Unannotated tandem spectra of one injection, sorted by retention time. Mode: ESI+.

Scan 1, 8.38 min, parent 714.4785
[
117.0954,100
175.1366,57
108.0902,56
115.0807,46
419.2290,41
87.0483,39
157.1249,38
389.2536,34
685.4682,30
233.1792,29
99.0854,25
505.3365,24
361.1882,24
535.3156,24
]

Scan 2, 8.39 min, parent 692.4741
[
175.1366,100
108.0900,83
117.0952,80
87.0484,64
137.1113,58
99.0850,51
157.1259,49
115.0786,48
233.1778,29
184.0780,25
179.1017,24
186.1310,22
665.4125,20
549.3246,20
]

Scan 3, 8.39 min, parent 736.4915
[
117.0950,100
175.1370,79
447.2961,63
233.1770,47
389.2488,46
115.0790,36
108.0883,31
131.0758,30
313.2014,30
99.0839,29
186.1247,26
87.0482,25
405.2142,25
157.1242,25
]

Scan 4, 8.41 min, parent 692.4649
[
117.0951,100
175.1370,70
87.0498,59
108.0896,59
157.1270,40
99.0866,38
233.1782,35
115.0807,35
663.4557,33
491.2816,31
665.4175,31
375.2018,29
157.1084,28
317.1631,28
]

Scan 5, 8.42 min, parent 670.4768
[
108.0904,100
175.1365,79
99.0855,44
117.0957,36
157.1253,32
233.1764,31
87.0486,27
115.0804,26
667.4918,23
137.1109,23
103.0435,19
131.0736,16
424.1652,16
615.4102,15
]

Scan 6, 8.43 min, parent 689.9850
[
117.0955,100
175.1366,51
233.1780,34
108.0902,31
87.0498,30
686.4645,30
665.4119,30
607.3680,30
103.0430,27
157.1257,27
115.0803,22
549.3275,21
447.2877,21
99.0842,20
]

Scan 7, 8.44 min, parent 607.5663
[
369.3545,100
370.3577,32
285.2606,14
189.1679,14
149.1370,13
257.2299,13
135.1210,12
203.1833,12
205.1984,11
163.1522,9
217.1988,9
243.2141,9
179.1831,9
109.1058,8
]

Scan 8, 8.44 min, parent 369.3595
[
369.3555,100
189.1687,77
135.1213,66
109.1060,63
175.1522,61
95.0913,60
149.1366,57
121.1058,50
201.1673,48
147.1206,48
203.1830,47
215.1821,47
107.0904,46
161.1367,44
]

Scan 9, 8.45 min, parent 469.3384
[
187.0402,100
188.0441,10
205.0527,7
467.5414,7
466.5395,5
176.0747,4
]

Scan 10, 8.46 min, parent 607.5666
[
369.3542,100
370.3572,32
149.1365,15
189.1673,15
285.2605,15
203.1823,15
135.1212,14
257.2292,13
205.1979,13
163.1520,11
123.1214,10
109.1050,10
243.2150,10
217.1980,9
]

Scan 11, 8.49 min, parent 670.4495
[
670.4401,100
641.4362,3
117.0943,2
389.2542,2
132.1065,2
389.2118,1
641.9395,1
447.2928,1
313.2022,1
175.1355,1
563.3438,1
331.2127,1
447.2564,1
505.3018,1
]

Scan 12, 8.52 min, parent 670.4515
[
175.1380,100
610.0780,86
641.4368,80
117.0949,73
641.9343,57
505.3371,53
563.3364,51
447.2925,49
610.7512,47
447.2534,38
133.0910,38
371.2426,35
642.4412,33
610.4031,32
]

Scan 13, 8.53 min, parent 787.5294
[
117.0952,100
175.1365,67
157.1273,43
233.1785,34
99.0850,32
389.2532,29
186.1275,28
108.0898,26
137.1096,24
681.4048,23
87.0489,22
115.0801,22
505.3364,22
739.4459,22
]

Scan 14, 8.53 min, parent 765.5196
[
175.1363,100
117.0955,100
233.1784,83
99.0842,71
157.1269,66
108.0910,63
115.0805,53
447.2917,53
695.4186,50
87.0489,46
137.1108,45
405.2124,39
186.1282,38
389.2533,38
]

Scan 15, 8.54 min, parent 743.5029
[
117.0955,100
175.1360,82
108.0905,72
233.1778,53
157.1270,50
115.0792,36
87.0477,35
137.1116,34
99.0862,33
103.0440,29
714.4873,27
447.2921,27
166.1314,25
186.1272,25
]

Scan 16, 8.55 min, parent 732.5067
[
117.0949,100
175.1364,74
535.3082,72
593.3524,67
709.4369,67
729.4754,67
651.3934,66
477.2722,64
419.2277,61
361.1858,55
99.0850,51
108.0905,51
157.1243,51
103.0441,43
]

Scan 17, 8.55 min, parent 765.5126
[
117.0953,100
175.1359,70
157.1257,58
233.1789,41
447.2955,40
157.1095,38
186.1275,38
103.0436,38
389.2532,35
99.0837,32
115.0793,32
108.0909,30
753.4586,28
505.3339,28
]

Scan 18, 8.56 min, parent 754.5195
[
117.0950,100
175.1360,61
695.4217,59
751.4773,54
425.3433,53
103.0433,52
463.2529,44
157.1264,43
579.3359,39
405.2136,38
637.3795,38
521.2939,37
108.0901,36
751.9874,36
]

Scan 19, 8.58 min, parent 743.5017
[
117.0957,100
175.1367,86
157.1266,54
87.0494,51
115.0797,44
447.2922,42
108.0914,41
157.1089,39
233.1769,39
331.2132,34
137.1121,31
313.2017,30
593.3538,30
103.0444,29
]

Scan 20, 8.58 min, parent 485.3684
[
483.3463,100
482.3684,6
]

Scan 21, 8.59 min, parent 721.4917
[
117.0953,100
175.1366,66
108.0908,62
99.0850,36
157.1264,34
87.0487,33
375.2027,30
157.1072,28
233.1768,28
115.0803,27
718.7869,26
447.2924,25
719.5183,23
389.2534,23
]

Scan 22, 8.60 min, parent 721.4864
[
117.0954,100
175.1369,54
99.0843,35
115.0799,34
233.1789,34
108.0907,29
157.1261,28
313.2010,26
433.2471,25
692.9753,22
719.5188,22
184.0766,21
186.1289,21
87.0478,20
]

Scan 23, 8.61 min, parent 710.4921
[
117.0949,100
607.3695,86
491.2823,85
665.4103,82
433.2429,81
549.3311,65
103.0436,55
175.1377,49
375.2016,45
115.0794,44
707.4694,39
161.0854,38
666.4133,37
99.0834,35
]

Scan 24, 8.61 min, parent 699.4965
[
87.0483,100
175.1359,95
117.0951,91
108.0893,79
157.1265,76
697.4278,61
99.0860,59
233.1784,56
115.0803,51
697.7524,43
103.0438,36
639.4231,36
697.0822,36
389.2525,32
]

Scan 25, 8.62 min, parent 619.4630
[
117.0954,100
540.0076,94
175.1372,69
99.0855,52
617.4276,39
157.1275,37
108.0922,35
233.1741,33
477.9951,31
87.0513,28
617.4696,28
321.2415,28
115.0803,26
389.2534,25
]

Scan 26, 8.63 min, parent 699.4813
[
175.1378,100
117.0963,75
697.4215,71
697.0875,64
108.0905,48
157.1253,48
133.0905,43
233.1777,38
639.4326,35
115.0787,33
87.0486,33
99.0849,30
670.4559,30
697.7502,30
]

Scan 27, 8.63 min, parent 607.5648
[
606.0631,100
369.3545,52
385.3481,30
403.3603,16
117.0946,15
370.3568,14
367.3395,13
175.1407,9
605.3868,9
257.2309,8
135.1225,8
243.2120,8
389.2574,8
149.1346,8
]

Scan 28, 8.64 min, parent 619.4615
[
540.0076,100
87.0493,66
175.1362,64
117.0948,56
617.4800,52
321.2436,50
115.0807,46
319.2280,45
99.0849,41
558.0166,39
477.9904,38
389.2544,36
157.1249,33
233.1798,32
]

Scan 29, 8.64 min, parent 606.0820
[
369.3537,100
117.0958,68
389.2551,37
597.3431,37
385.3464,32
604.3571,32
505.3322,32
603.3696,31
539.3101,30
481.2650,30
370.3565,28
133.0903,25
115.0792,25
313.2030,25
]

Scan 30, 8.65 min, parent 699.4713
[
699.4612,100
117.0949,3
175.1356,2
697.0845,2
697.4203,2
670.9574,2
670.4580,2
389.2483,1
233.1776,1
87.0492,1
99.0851,1
331.1760,1
447.2579,1
563.3430,1
]

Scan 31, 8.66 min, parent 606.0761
[
117.0948,100
175.1379,93
447.2903,85
389.2518,78
604.4049,65
115.0780,56
604.3747,52
481.2600,49
371.2429,48
539.3029,47
313.2016,45
157.1276,40
133.0899,39
87.0487,38
]

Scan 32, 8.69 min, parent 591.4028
[
117.0955,100
175.1350,87
389.2556,76
99.0855,75
589.6846,63
233.1777,58
447.2923,56
589.3939,48
87.0506,46
133.0896,46
331.2089,45
115.0798,43
498.3067,43
157.1257,39
]

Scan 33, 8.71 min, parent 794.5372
[
175.1371,100
117.0958,89
108.0898,68
791.8429,65
233.1781,59
389.2511,45
87.0493,44
99.0847,44
792.1804,44
447.2964,43
157.1261,41
186.1272,39
115.0802,38
291.2182,35
]

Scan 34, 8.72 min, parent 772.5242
[
175.1365,100
108.0904,90
117.0948,83
233.1784,63
87.0494,57
157.1271,55
137.1110,39
99.0853,35
115.0796,33
447.2942,29
505.3379,29
389.2526,28
291.2231,25
767.4751,25
]

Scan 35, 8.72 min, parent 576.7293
[
117.0940,100
447.2947,99
133.0888,87
393.2085,64
389.2531,51
451.2544,49
89.0652,49
175.1363,49
87.0489,48
573.3972,46
115.0798,44
429.2823,43
99.0848,40
505.3391,35
]

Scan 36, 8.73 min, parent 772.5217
[
117.0948,100
175.1366,83
157.1267,67
108.0901,48
87.0487,46
99.0851,42
186.1278,40
233.1787,39
593.3523,34
115.0798,34
477.2701,34
389.2520,32
447.2936,31
651.3922,29
]

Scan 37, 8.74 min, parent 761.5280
[
758.4999,100
593.3524,94
103.0437,93
759.0030,89
477.2676,83
759.5184,82
117.0952,81
759.8545,78
419.2261,74
651.3895,74
535.3076,72
709.4344,70
175.1370,69
361.1848,65
]

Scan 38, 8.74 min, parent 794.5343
[
117.0957,100
175.1361,51
233.1778,47
108.0899,30
137.1109,29
157.1256,28
389.2518,27
186.1294,25
115.0793,24
791.8439,24
505.3425,22
637.3693,22
313.2022,21
621.4193,21
]

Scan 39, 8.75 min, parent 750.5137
[
747.8190,100
747.4871,73
748.1559,68
117.0956,34
748.4894,25
175.1365,23
87.0488,20
157.1261,20
233.1772,17
748.8224,17
115.0792,17
108.0903,14
99.0842,14
137.1112,11
]

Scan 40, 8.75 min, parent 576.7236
[
117.0944,100
389.2567,64
175.1355,60
133.0900,48
573.4266,46
331.2070,45
349.1842,44
505.3318,43
574.4424,35
563.3616,32
393.2049,29
345.1932,29
477.3052,29
313.2032,28
]

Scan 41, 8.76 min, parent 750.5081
[
747.8227,100
747.4865,85
748.1533,63
748.4911,36
117.0951,28
175.1358,21
748.8243,17
99.0854,15
87.0495,14
108.0899,13
233.1775,12
447.2971,12
157.1262,11
389.2533,8
]

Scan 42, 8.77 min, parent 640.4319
[
117.0954,100
175.1362,99
133.0911,84
638.7181,72
638.3957,64
99.0854,62
637.3947,54
637.7356,53
447.2927,52
525.2975,50
389.2552,49
157.1288,46
638.0684,42
115.0803,41
]

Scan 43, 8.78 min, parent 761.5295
[
757.9884,100
758.4916,92
117.0957,79
759.5175,68
758.9952,59
759.8574,45
115.0789,41
175.1337,40
709.4352,39
157.1264,32
233.1788,31
419.2280,31
477.2692,26
593.3530,26
]

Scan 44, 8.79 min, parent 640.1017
[
117.0959,100
175.1366,61
638.3842,45
637.7220,43
87.0494,42
133.0904,39
447.2942,38
525.2895,33
157.1255,32
563.3819,31
505.3329,30
99.0848,28
637.4058,27
115.0790,26
]

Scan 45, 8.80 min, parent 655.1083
[
175.1365,100
117.0945,100
389.2534,79
447.2987,73
505.3339,65
653.3943,50
563.3813,48
621.4176,35
653.0611,34
108.0909,34
115.0785,31
313.2004,30
87.0480,29
99.0856,29
]

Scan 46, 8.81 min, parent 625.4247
[
622.0301,100
623.0356,26
117.0966,12
540.0071,9
133.0903,8
447.2962,7
389.2521,7
622.7189,7
87.0493,7
175.1359,6
233.1783,6
505.3387,6
115.0784,5
623.3956,5
]

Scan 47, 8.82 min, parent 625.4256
[
622.0302,100
623.0345,26
117.0966,13
540.0074,10
87.0497,9
389.2547,8
133.0896,6
481.2675,6
623.3971,6
558.0200,5
477.9909,5
447.2951,5
175.1378,5
331.2144,4
]

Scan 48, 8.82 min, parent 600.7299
[
117.0953,100
175.1353,78
447.2947,55
133.0908,52
157.1259,48
505.3397,44
99.0838,39
115.0797,34
331.2132,33
389.2532,33
108.0897,31
233.1767,31
563.3735,30
87.0476,28
]

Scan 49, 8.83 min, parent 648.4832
[
117.0950,100
175.1367,92
157.1270,69
108.0907,59
87.0496,47
645.4176,33
447.2986,30
645.0817,30
645.7459,28
133.0908,27
505.3356,26
115.0795,25
99.0855,25
389.2546,24
]

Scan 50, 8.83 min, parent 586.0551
[
117.0947,100
175.1373,84
447.2913,82
389.2543,75
87.0489,44
505.3288,44
89.0648,43
233.1794,42
567.3768,42
255.1590,41
313.1991,37
108.0904,35
331.2126,33
432.2513,32
]

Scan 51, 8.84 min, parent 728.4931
[
117.0960,100
175.1363,70
108.0898,42
699.4807,41
447.2948,39
115.0800,37
87.0483,36
505.3400,32
99.0851,31
233.1752,31
699.9803,31
389.2537,30
447.2597,29
137.1119,28
]

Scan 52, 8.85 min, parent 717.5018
[
117.0946,100
175.1357,94
389.2177,91
563.3425,90
505.2994,83
621.3837,83
117.0587,79
679.4293,63
447.2569,63
115.0802,56
157.1255,52
447.2896,46
133.0897,43
622.3862,40
]

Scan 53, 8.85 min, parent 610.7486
[
117.0951,100
389.2546,78
447.2941,65
175.1395,58
133.0896,44
553.3184,43
437.2369,40
609.0344,36
87.0491,35
157.1269,34
608.3767,33
393.2105,27
411.2470,25
505.3384,25
]

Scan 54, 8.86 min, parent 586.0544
[
117.0953,100
99.0859,98
389.2520,95
447.3018,68
505.3354,49
133.0920,48
563.3611,47
371.2404,46
175.1385,39
233.1751,39
567.0352,36
313.2004,34
582.7199,33
108.0905,33
]

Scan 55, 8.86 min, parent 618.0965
[
615.3931,100
615.7283,77
117.0947,37
616.0638,32
540.0079,27
389.2505,27
447.2926,26
616.3900,23
175.1368,23
133.0896,21
99.0843,16
157.1276,15
505.3401,15
313.2016,13
]

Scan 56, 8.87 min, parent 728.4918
[
728.4823,100
117.0952,7
175.1368,4
389.2518,3
115.0795,3
99.0855,3
699.4808,3
447.2978,3
108.0911,3
157.1273,2
674.1136,2
699.9835,2
563.3820,2
87.0493,2
]

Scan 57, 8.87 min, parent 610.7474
[
117.0948,100
389.2495,92
609.0326,91
133.0887,88
447.2911,80
157.1258,61
175.1369,51
563.3783,48
505.3283,43
553.3234,41
495.2844,41
331.2153,41
393.2177,40
115.0803,40
]

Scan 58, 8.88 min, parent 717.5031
[
117.0954,100
447.2580,64
505.3016,62
175.1370,59
621.3817,57
389.2194,55
679.4297,51
157.1257,50
563.3419,50
117.0604,43
714.4782,36
87.0483,35
115.0801,33
233.1780,32
]

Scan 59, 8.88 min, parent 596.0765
[
117.0950,100
389.2547,55
447.2924,50
115.0809,49
393.2118,46
233.1799,39
175.1384,38
505.3366,38
157.1260,36
563.3716,35
87.0475,34
133.0892,32
349.1884,30
313.2023,30
]

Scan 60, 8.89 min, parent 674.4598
[
670.9575,100
671.4564,93
672.4068,30
672.7350,30
117.0950,29
614.7427,27
133.0911,23
671.9585,20
175.1368,19
672.0978,18
99.0847,18
615.0812,18
670.4582,17
177.1184,16
]

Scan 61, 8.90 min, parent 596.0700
[
389.2516,100
447.2910,97
117.0954,67
393.2120,62
505.3365,61
115.0793,58
133.0899,57
99.0869,56
313.2003,56
563.3742,52
175.1373,42
451.2489,41
157.1247,40
534.3397,40
]

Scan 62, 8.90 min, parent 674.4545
[
670.9590,100
671.4628,73
672.7404,34
672.4061,30
117.0950,30
671.9603,28
133.0894,25
614.7430,21
175.1385,16
615.0828,14
671.7457,13
233.1790,13
115.0797,12
670.4541,12
]

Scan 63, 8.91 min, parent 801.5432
[
117.0954,100
175.1373,85
108.0903,76
233.1811,56
157.1262,55
447.2946,47
505.3366,40
115.0799,40
709.4369,39
99.0846,38
389.2560,36
87.0471,36
593.3536,35
103.0442,35
]

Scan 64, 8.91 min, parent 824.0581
[
117.0947,100
767.1678,86
175.1352,79
99.0849,78
822.5540,73
233.1778,67
157.1089,61
766.8338,60
767.4985,54
115.0796,49
505.3400,45
389.2538,42
447.2970,39
108.0911,38
]

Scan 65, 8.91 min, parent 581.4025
[
299.1432,100
117.0950,85
389.2504,54
133.0897,50
505.3373,44
447.2935,42
175.1378,39
313.2048,38
407.2237,34
349.1887,28
115.0817,25
371.2503,25
331.2068,23
89.0621,23
]

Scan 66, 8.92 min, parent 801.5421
[
117.0959,100
175.1369,78
157.1270,74
115.0792,58
99.0844,55
233.1804,53
709.4411,41
389.2544,41
447.2929,36
87.0489,34
419.2286,33
157.1065,32
651.3995,30
563.3696,30
]

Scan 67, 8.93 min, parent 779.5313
[
117.0954,100
175.1373,86
108.0909,61
157.1261,49
233.1793,43
99.0844,40
115.0789,32
137.1108,31
186.1284,24
103.0432,23
87.0476,21
447.2910,21
776.8210,21
375.1983,21
]

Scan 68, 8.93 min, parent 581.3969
[
299.1403,100
117.0941,56
175.1366,38
447.2955,37
505.3354,28
133.0894,27
89.0631,26
407.2257,25
115.0815,23
99.0858,22
87.0482,21
349.1851,20
389.2468,18
331.2127,18
]

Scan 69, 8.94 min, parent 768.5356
[
766.8336,100
765.5173,32
766.0173,23
175.1368,18
117.0958,16
723.4523,16
433.2457,14
665.4077,14
549.3251,14
766.5184,13
607.3683,13
491.2858,12
103.0439,12
115.0800,11
]

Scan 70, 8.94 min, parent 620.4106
[
620.4014,100
540.0070,18
117.0961,9
87.0489,6
447.3001,6
133.0904,5
99.0853,5
175.1370,5
233.1784,5
393.9709,5
558.0187,5
157.1264,5
115.0809,4
477.9896,4
]

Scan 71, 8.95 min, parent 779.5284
[
117.0951,100
175.1372,100
108.0894,59
137.1107,54
115.0793,53
87.0487,52
233.1785,48
186.1289,43
99.0850,39
157.1252,39
389.2555,39
447.2958,38
157.1078,37
433.2444,35
]

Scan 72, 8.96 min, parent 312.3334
[
312.3288,100
88.0797,13
121.0295,5
310.3152,4
197.0496,3
127.0441,3
]

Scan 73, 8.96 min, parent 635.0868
[
635.0778,100
117.0964,11
87.0494,10
447.2960,7
175.1363,7
133.0894,5
389.2513,5
99.0848,5
115.0783,4
108.0897,4
177.1177,4
233.1764,4
505.3322,3
631.4154,3
]

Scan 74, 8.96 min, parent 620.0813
[
540.0074,100
117.0953,68
133.0904,58
175.1371,47
233.1788,46
99.0868,39
89.0637,38
87.0481,36
389.2529,35
157.1251,35
447.2947,35
115.0802,35
505.3365,33
477.9955,29
]

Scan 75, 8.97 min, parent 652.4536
[
649.7515,100
649.4164,90
650.0858,58
650.4180,44
117.0952,19
650.7533,15
133.0915,13
87.0496,10
389.2537,10
650.9159,10
447.2907,10
115.0798,10
157.1274,9
648.9382,9
]

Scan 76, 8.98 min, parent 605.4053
[
117.0952,100
133.0896,67
447.2939,66
505.3391,58
389.2493,58
175.1376,47
603.4085,47
99.0844,46
371.2411,40
87.0490,40
331.2104,39
479.2535,37
115.0790,35
595.3329,34
]

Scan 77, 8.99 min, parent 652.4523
[
649.4146,100
649.7510,88
650.0886,57
650.4190,43
447.2894,29
117.0951,29
99.0856,24
650.6658,24
175.1362,23
505.3332,21
389.2520,21
630.4169,18
630.0799,17
87.0480,16
]

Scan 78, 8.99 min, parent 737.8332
[
735.4888,100
735.9918,75
117.0947,59
175.1367,40
409.2663,40
438.2897,38
157.1270,36
467.3091,35
447.2931,30
389.2524,28
108.0907,28
233.1784,28
380.2469,27
496.3320,26
]

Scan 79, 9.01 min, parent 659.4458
[
117.0957,100
175.1348,73
657.7271,65
157.1283,47
389.2538,46
563.3722,45
87.0484,44
447.2946,42
133.0908,40
115.0797,39
505.3328,39
89.0632,37
313.2010,37
103.0425,36
]

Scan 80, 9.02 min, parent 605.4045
[
117.0959,100
175.1367,98
447.2918,70
389.2488,62
157.1256,61
87.0489,59
133.0910,57
99.0836,53
103.0439,45
563.3790,42
233.1787,41
313.2005,39
89.0657,39
479.2468,38
]

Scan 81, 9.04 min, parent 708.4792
[
706.4705,100
706.9720,89
670.4601,24
175.1369,19
117.0975,19
115.0806,15
649.1076,14
87.0495,13
133.0894,13
177.1142,12
670.9617,12
99.0857,11
649.4428,10
706.1075,10
]

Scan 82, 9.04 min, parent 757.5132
[
757.5045,100
117.0952,4
175.1377,4
157.1256,3
233.1784,2
505.3294,2
708.4698,2
389.2190,2
447.2949,2
728.5014,2
99.0842,2
709.4774,2
389.2503,2
115.0779,2
]

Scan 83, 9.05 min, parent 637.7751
[
635.1516,100
634.7447,88
635.0759,79
636.1516,59
635.4121,53
117.0950,39
447.2952,35
175.1370,35
389.2549,34
505.3381,31
634.1531,29
99.0855,25
157.1272,24
635.7495,22
]

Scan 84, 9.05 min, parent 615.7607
[
357.0702,100
356.0734,82
355.0718,82
117.0955,69
285.0135,60
175.1371,58
447.2939,57
87.0495,45
223.0682,45
393.2125,40
361.0295,40
157.1279,39
133.0904,39
99.0844,39
]

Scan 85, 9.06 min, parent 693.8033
[
117.0951,100
133.0899,61
99.0848,54
175.1367,50
634.4285,48
115.0798,44
157.1249,37
563.3695,36
233.1790,35
691.4471,35
634.0888,34
639.4011,33
447.2903,32
505.3380,32
]

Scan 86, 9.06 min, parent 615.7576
[
117.0947,100
357.0702,88
505.3337,61
355.0717,59
356.0732,50
175.1363,47
389.2518,42
358.0714,42
563.3791,39
393.2091,37
157.1258,35
115.0806,35
223.0650,34
567.3405,33
]

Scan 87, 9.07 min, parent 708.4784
[
706.4689,100
706.9733,95
648.7683,52
649.1003,41
649.4418,39
706.7661,38
117.0948,35
175.1363,33
133.0910,24
89.0641,24
144.0815,21
670.9692,21
389.2535,19
653.4429,19
]

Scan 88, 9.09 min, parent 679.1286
[
117.0946,100
115.0795,47
99.0850,43
676.4309,43
133.0893,42
175.1363,40
676.7627,38
87.0481,36
144.0805,35
157.1259,34
677.4503,31
676.0883,30
177.1161,30
505.3321,28
]

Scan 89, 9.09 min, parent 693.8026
[
117.0949,100
175.1352,60
692.0903,37
389.2448,34
144.0814,33
157.1258,33
691.4518,32
634.4306,30
233.1759,28
639.7443,28
115.0804,27
133.0893,26
99.0862,24
505.3281,24
]

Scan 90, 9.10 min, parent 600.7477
[
175.1360,100
117.0941,97
389.2532,88
115.0804,75
581.3542,64
465.2642,62
407.2238,62
157.1271,61
87.0485,54
523.3077,52
349.1834,52
447.2964,51
133.0898,48
505.3354,48
]

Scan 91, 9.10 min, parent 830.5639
[
771.8406,100
117.0950,93
771.5024,77
175.1370,73
772.1754,55
99.0850,53
447.2945,45
157.1271,42
186.1272,40
115.0798,39
389.2520,38
563.3760,33
233.1763,32
593.3506,28
]

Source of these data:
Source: Mus musculus
Mass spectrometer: impact
Preparation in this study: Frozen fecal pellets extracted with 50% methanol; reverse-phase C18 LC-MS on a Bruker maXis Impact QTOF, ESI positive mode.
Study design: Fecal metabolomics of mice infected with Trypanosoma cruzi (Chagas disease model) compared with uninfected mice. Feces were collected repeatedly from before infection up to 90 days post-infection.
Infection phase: post
Latitude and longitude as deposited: 32.84 N, 117.26 W
Treatment: uninfected control
Extract: 50% methanol
Time: day 21 post-infection
Method: LC-MS C18 positive ESI, maXis Impact
Material: feces
Health: healthy
